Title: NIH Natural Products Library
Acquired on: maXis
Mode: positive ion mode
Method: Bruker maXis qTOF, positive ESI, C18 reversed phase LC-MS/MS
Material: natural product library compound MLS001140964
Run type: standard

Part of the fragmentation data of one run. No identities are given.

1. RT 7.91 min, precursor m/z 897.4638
M (10-30%): [205.121, 219.205, 252.878, 491.877, 499.610, 532.856, 564.063, 565.266, 575.389, 620.291, 621.304, 677.342, 731.412]
S (30-70%): [149.066, 415.177, 564.231, 619.291, 675.337, 675.369]
Vs (above 70% of base peak): [107.050, 163.113, 563.230]

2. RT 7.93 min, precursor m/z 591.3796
M (10-30%): [155.073, 163.111, 184.888, 186.087, 205.109, 232.114, 252.893, 283.302, 309.325, 313.161, 335.179, 367.141, 416.329, 429.113, 461.266, 480.260, 480.943, 501.382, 589.383, 589.403]
Vs (above 70% of base peak): [479.254, 591.386]

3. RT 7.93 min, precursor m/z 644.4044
W (below 10%): [173.102, 200.112, 258.155, 275.143, 302.136, 477.330, 512.369, 552.074]
M (10-30%): [207.137, 234.153, 246.149, 262.151, 274.147, 280.163, 320.153, 472.260, 474.279, 532.297, 584.396, 585.412]
S (30-70%): [644.414]
Vs (above 70% of base peak): [642.423]

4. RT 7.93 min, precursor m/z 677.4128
S (30-70%): [119.945, 157.859, 163.112, 181.049, 189.085, 252.897, 262.236, 280.094, 297.104, 297.286, 316.180, 393.154, 505.278, 506.309, 562.368, 617.402, 636.457, 673.478, 675.458, 675.487]
Vs (above 70% of base peak): [279.091, 642.423]

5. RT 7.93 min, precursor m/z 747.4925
M (10-30%): [133.981, 252.141, 284.094, 351.099]
S (30-70%): [129.135, 165.135, 177.092, 233.077, 295.162, 361.285, 477.318, 529.348, 554.391, 575.358, 614.398, 664.436, 685.487, 686.480]
Vs (above 70% of base peak): [205.087, 251.094, 745.500, 747.502]

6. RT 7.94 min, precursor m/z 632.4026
S (30-70%): [109.028, 151.064, 176.142, 185.021, 193.132, 235.141, 248.134, 249.127, 318.016, 326.153, 327.196, 329.243, 349.261, 437.690, 477.312, 536.353, 540.704, 545.399, 563.326, 565.364, 629.087]
Vs (above 70% of base peak): [266.142]

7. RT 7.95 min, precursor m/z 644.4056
M (10-30%): [189.123, 217.144, 223.093, 234.150, 235.134, 244.130, 262.143, 278.140, 280.161, 298.166, 305.167, 474.289, 477.319, 478.319, 526.387, 535.317, 584.397, 587.410]
S (30-70%): [216.140, 586.404, 644.412]
Vs (above 70% of base peak): [642.422]

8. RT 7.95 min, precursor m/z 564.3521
S (30-70%): [141.850, 150.073, 161.951, 171.101, 180.073, 193.099, 215.102, 305.163, 365.195, 369.211, 390.233, 391.221, 393.235, 453.241, 503.332, 506.340, 561.393, 562.698]
Vs (above 70% of base peak): [151.075, 161.063, 179.072, 197.078]

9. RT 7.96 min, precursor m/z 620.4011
S (30-70%): [133.086, 211.819, 213.081, 221.127, 240.966, 242.956, 292.052, 311.290, 390.174, 460.745, 506.358, 562.306, 617.727]
Vs (above 70% of base peak): [186.896, 219.182, 262.181, 289.043, 507.304, 545.416, 559.398, 585.337, 617.431]

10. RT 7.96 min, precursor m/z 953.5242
M (10-30%): [149.060, 161.066, 164.119, 175.957, 206.132, 415.172, 416.185, 471.228, 529.809, 564.236, 620.290, 675.333, 676.362, 711.268, 731.403, 823.434]
S (30-70%): [107.049, 205.122, 563.227, 619.291, 620.319]
Vs (above 70% of base peak): [163.112]

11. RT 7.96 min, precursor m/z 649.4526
M (10-30%): [149.057, 177.053, 205.086, 234.149, 235.160, 262.145, 280.157, 281.145, 283.125, 284.148, 362.150, 414.261, 415.270, 474.284, 477.244, 535.321, 590.422]
S (30-70%): [223.098, 586.408, 649.450]
Vs (above 70% of base peak): [646.429, 647.434]

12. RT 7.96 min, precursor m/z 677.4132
M (10-30%): [191.997, 217.916, 279.161, 305.186, 349.246, 368.091, 397.096, 480.340, 505.199, 565.304, 566.305, 607.324, 613.329, 642.409]
S (30-70%): [215.070, 279.091, 375.137, 462.301, 505.268, 617.398, 675.462]
Vs (above 70% of base peak): [677.418]

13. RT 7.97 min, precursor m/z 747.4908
M (10-30%): [122.095, 161.066, 201.042, 215.064, 252.096, 450.321, 460.268, 463.232, 492.314, 575.354, 576.415, 635.370, 685.477, 686.477, 687.478, 688.491, 689.449, 745.493]
S (30-70%): [205.085, 233.082, 251.090]
Vs (above 70% of base peak): [747.498]

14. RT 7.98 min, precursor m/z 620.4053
W (below 10%): [133.084, 201.124, 214.131, 219.173, 220.170, 259.164, 277.033, 311.027, 322.343, 327.282, 332.176, 352.165, 367.240, 602.449, 610.271, 617.353, 617.406]
M (10-30%): [221.110, 236.130, 421.266, 618.469]
Vs (above 70% of base peak): [620.407]

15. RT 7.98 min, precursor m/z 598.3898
W (below 10%): [225.111, 226.101, 227.203, 311.283, 312.320, 329.258, 345.137, 346.799, 401.084, 499.685, 506.356, 561.367, 564.820, 576.616, 589.908, 593.271, 593.789, 596.319, 596.377, 596.387]
M (10-30%): [595.371]
Vs (above 70% of base peak): [598.397]

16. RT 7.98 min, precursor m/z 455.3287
W (below 10%): [123.098, 167.046, 435.220]
M (10-30%): [107.052, 133.100, 153.077, 154.059, 155.130, 171.068, 205.098, 215.999, 239.119, 285.259, 311.245, 315.165, 371.164, 410.232, 413.251, 453.799]
S (30-70%): [455.323]
Vs (above 70% of base peak): [153.056]

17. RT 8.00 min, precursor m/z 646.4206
S (30-70%): [132.960, 135.081, 195.101, 218.152, 244.141, 262.145, 280.170, 284.155, 302.144, 414.252, 414.284, 474.283, 478.284, 534.287, 587.409, 589.452, 590.384, 643.424, 643.935]
Vs (above 70% of base peak): [216.140, 234.151, 586.408]

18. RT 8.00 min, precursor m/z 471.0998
M (10-30%): [115.966, 125.060, 135.045, 148.032, 153.054, 153.082, 154.067, 163.073, 168.043, 171.071, 173.118, 174.117, 184.886, 208.185, 268.020, 280.229, 468.782, 469.299, 469.364]
S (30-70%): [116.052, 360.223]
Vs (above 70% of base peak): [172.116]

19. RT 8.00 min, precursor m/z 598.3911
W (below 10%): [123.085, 133.084, 144.075, 152.143, 157.087, 185.888, 225.108, 268.115, 298.049, 311.870, 339.151, 351.280, 366.239, 504.256, 531.364, 552.343, 555.869, 559.393, 596.597, 596.728]
M (10-30%): [596.390]
Vs (above 70% of base peak): [598.398]

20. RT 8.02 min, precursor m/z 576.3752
S (30-70%): [111.041, 134.080, 144.080, 158.971, 221.137, 260.181, 287.172, 346.778, 375.197, 389.252, 393.413, 427.276, 453.351, 515.397, 528.515, 533.629, 547.409, 570.074, 573.095, 573.457]
Vs (above 70% of base peak): [122.101, 573.403]

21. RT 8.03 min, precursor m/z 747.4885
M (10-30%): [252.095, 514.317, 745.478]
S (30-70%): [143.071, 161.102, 187.081, 189.090, 206.085, 233.083, 269.102, 317.185, 464.221, 477.312, 515.326, 575.353, 576.355, 687.471, 688.459, 743.527, 745.531]
Vs (above 70% of base peak): [205.087, 251.093]

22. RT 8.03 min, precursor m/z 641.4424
M (10-30%): [103.038, 153.054, 193.049, 197.774, 216.112, 219.129, 220.173, 255.236, 293.177, 294.191, 302.209, 311.284, 312.159, 316.064, 318.182, 372.173, 454.199, 478.245, 478.324, 531.318, 639.415]
Vs (above 70% of base peak): [477.322]

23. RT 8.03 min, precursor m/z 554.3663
W (below 10%): [157.087, 162.140, 181.120, 184.887, 208.107, 209.125, 234.112, 252.112, 276.129, 311.291, 331.176, 331.215, 404.180, 472.374, 518.356, 551.593, 551.636]
M (10-30%): [236.128, 457.969, 552.368]
S (30-70%): [391.284]
Vs (above 70% of base peak): [554.374]

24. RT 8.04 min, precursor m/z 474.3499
M (10-30%): [97.033, 125.061, 126.079, 135.045, 143.910, 171.063, 173.116, 193.058, 207.878, 235.053, 250.107, 253.065, 305.181, 307.112, 363.232, 366.890, 417.300]
S (30-70%): [116.054, 153.055, 172.114, 365.195]
Vs (above 70% of base peak): [362.232]

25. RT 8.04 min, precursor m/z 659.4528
M (10-30%): [270.160, 306.198, 334.130, 357.254, 375.190, 381.275, 417.273, 418.280, 435.203, 443.334, 465.335, 471.082, 487.309, 547.341, 548.330, 578.460, 600.439]
S (30-70%): [223.144, 269.150, 333.149, 599.445]
Vs (above 70% of base peak): [659.460]

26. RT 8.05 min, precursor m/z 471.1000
M (10-30%): [105.038, 134.094, 136.114, 137.084, 150.076, 150.095, 169.100, 173.120, 174.122, 192.102, 202.076, 211.136, 250.099, 264.093, 266.209, 296.011, 386.195, 459.311, 469.308]
S (30-70%): [116.054, 362.231]
Vs (above 70% of base peak): [172.116]

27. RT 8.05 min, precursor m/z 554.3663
M (10-30%): [107.056, 124.114, 177.115, 190.126, 206.113, 223.088, 234.118, 279.160, 357.154, 379.213, 391.828, 524.523, 533.913, 550.602, 551.362, 551.406, 551.627]
S (30-70%): [133.086, 392.290, 487.108, 552.374]
Vs (above 70% of base peak): [391.287]

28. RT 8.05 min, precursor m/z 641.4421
M (10-30%): [151.077, 189.088, 206.180, 223.142, 227.771, 237.208, 267.161, 293.179, 317.185, 417.195, 467.339, 479.355, 612.919]
S (30-70%): [251.149, 335.210, 391.280, 412.240, 585.410, 639.392, 641.442]
Vs (above 70% of base peak): [283.264, 477.322]

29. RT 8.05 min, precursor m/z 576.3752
M (10-30%): [122.098, 131.085, 135.001, 141.159, 158.966, 170.093, 184.034, 241.145, 242.969, 271.030, 392.048, 404.904, 413.262, 497.903, 528.267, 533.164, 555.390, 573.545, 574.431, 574.472]
S (30-70%): [532.356]
Vs (above 70% of base peak): [576.381]

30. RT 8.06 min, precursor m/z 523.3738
S (30-70%): [95.105, 117.016, 136.118, 147.084, 149.029, 167.008, 170.979, 210.116, 252.881, 253.879, 283.249, 301.152, 307.157, 320.866, 407.042, 438.169, 481.283, 489.835, 521.337, 521.387]
Vs (above 70% of base peak): [184.884, 523.370]
